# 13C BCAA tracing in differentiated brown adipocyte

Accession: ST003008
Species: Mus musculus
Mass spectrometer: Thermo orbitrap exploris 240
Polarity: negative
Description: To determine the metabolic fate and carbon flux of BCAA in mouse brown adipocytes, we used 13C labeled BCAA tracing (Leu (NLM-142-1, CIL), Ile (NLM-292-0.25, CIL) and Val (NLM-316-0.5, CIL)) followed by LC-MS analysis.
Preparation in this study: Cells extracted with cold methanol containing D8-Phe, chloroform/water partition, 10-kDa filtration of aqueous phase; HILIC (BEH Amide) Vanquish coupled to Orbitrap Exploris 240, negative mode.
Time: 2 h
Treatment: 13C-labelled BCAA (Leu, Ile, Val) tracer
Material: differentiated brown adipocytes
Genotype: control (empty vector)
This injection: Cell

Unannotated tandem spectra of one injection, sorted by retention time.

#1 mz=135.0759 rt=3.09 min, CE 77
61.988 13
65.014 2
66.010 6
80.965 3
92.025 3
93.021 2
99.926 7
107.050 5
108.046 3
109.942 100
135.076 27

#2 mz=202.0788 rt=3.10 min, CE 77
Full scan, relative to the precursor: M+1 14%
59.014 100
61.988 13
72.993 2
87.009 3
91.040 3
94.006 2
117.929 3
121.030 30
137.941 5
142.156 2
158.061 6
158.070 2
159.033 7
161.013 3
186.056 3

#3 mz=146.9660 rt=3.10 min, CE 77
45.993 4
61.988 100

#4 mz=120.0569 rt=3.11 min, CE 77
45.994 3
61.988 100
79.957 19
120.057 11

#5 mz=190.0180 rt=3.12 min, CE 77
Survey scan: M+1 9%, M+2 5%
53.995 14
54.902 13
60.975 18
61.988 64
68.980 14
114.002 62
144.020 100
167.891 15
172.016 25
178.928 13
190.018 51

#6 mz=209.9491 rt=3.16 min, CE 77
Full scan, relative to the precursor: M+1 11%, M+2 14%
61.988 100
79.957 3
124.991 12
209.949 29

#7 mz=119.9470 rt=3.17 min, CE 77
45.993 3
61.988 100
79.957 16
119.947 6

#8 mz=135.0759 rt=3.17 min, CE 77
41.999 2
57.035 2
61.988 14
65.015 3
66.010 9
73.029 3
92.026 4
99.926 8
107.050 6
109.942 100
135.076 28

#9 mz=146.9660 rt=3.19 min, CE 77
45.993 3
61.988 100

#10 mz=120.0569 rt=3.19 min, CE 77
45.993 3
61.988 100
79.957 11
120.057 6

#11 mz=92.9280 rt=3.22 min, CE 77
40.923 1
47.036 1
65.015 1
92.928 100

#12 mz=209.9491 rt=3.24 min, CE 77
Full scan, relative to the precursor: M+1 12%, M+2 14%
61.988 100
209.949 29

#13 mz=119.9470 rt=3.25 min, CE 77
45.993 3
61.988 100
79.957 10
119.947 7

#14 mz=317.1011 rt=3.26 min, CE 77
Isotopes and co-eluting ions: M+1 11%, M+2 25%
57.976 65
61.988 100
88.061 40
92.928 85
94.925 59
115.946 36
116.849 41
116.929 47
135.945 40
144.978 41
173.915 42
282.972 46

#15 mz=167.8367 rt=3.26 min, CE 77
41.999 3
126.093 2
132.868 35
134.866 100

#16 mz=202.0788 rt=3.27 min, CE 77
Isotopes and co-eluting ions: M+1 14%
59.014 66
94.925 12
108.902 8
110.150 6
137.941 10
144.870 100
158.019 6

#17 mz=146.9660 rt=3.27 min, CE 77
45.993 3
61.988 100

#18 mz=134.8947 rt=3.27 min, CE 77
61.988 1
65.015 1
66.010 1
99.926 13
108.032 1
109.942 5
134.895 100

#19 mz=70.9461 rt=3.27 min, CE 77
41.003 9
46.290 3
49.954 3
57.105 4
64.009 3
64.101 3
66.100 3
70.946 100

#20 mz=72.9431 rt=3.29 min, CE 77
41.028 3
41.624 4
44.998 25
46.423 4
50.164 4
52.776 3
53.702 3
62.707 4
72.943 100

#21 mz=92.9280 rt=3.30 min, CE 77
92.928 100
93.009 1

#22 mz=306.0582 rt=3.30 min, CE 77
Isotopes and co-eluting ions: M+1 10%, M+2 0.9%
61.988 100
229.134 2

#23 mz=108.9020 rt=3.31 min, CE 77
41.941 6
66.010 5
72.943 6
79.891 6
95.025 7
108.902 100

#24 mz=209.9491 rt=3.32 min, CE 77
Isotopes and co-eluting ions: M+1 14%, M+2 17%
61.988 100
209.949 25

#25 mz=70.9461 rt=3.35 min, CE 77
41.003 5
43.560 2
44.720 2
45.045 2
45.703 2
62.609 2
63.281 2
63.876 2
64.914 2
66.997 2
68.308 2
70.946 100

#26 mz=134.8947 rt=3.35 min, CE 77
66.010 2
99.926 11
108.032 1
109.942 2
134.895 100

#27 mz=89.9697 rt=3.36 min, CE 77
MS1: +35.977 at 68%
70.111 54
72.943 100
74.382 53
78.332 53
86.340 54

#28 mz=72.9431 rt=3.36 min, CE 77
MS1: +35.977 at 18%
44.998 22
46.838 3
46.900 3
47.457 3
49.422 3
59.105 3
70.291 3
72.943 100

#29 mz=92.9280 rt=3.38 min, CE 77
65.015 1
65.999 1
92.928 100

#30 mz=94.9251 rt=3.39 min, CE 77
48.037 1
55.994 1
61.924 1
67.030 1
79.957 2
94.925 100

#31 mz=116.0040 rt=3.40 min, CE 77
42.070 17
44.969 16
70.946 38
72.017 100
99.926 59
116.007 26

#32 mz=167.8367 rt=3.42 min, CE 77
66.010 3
97.982 3
132.868 100
167.836 17

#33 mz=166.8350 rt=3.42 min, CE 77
132.868 37
134.047 15
134.865 100

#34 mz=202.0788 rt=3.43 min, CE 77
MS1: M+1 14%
59.014 85
75.093 33
94.925 100
96.922 44
144.870 52
158.922 38

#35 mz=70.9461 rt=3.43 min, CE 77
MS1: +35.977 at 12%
41.003 3
47.722 1
49.400 2
49.531 2
54.567 2
55.036 2
60.746 1
70.946 100

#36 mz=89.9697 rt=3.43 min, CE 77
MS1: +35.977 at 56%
46.949 25
72.943 100

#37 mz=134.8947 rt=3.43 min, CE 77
65.014 1
66.010 1
92.026 1
99.926 13
107.036 1
108.040 1
109.942 1
134.895 100

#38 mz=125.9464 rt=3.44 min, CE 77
41.015 31
41.999 34
70.946 54
72.943 100
118.081 18

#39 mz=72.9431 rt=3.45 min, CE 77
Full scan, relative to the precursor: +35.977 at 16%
44.221 2
44.998 12
46.413 2
48.059 3
52.744 2
57.363 2
58.552 2
64.480 2
72.943 100

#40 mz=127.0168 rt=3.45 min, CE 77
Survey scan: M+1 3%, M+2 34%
41.999 97
51.914 64
71.101 70
72.943 88
119.074 68
127.015 100
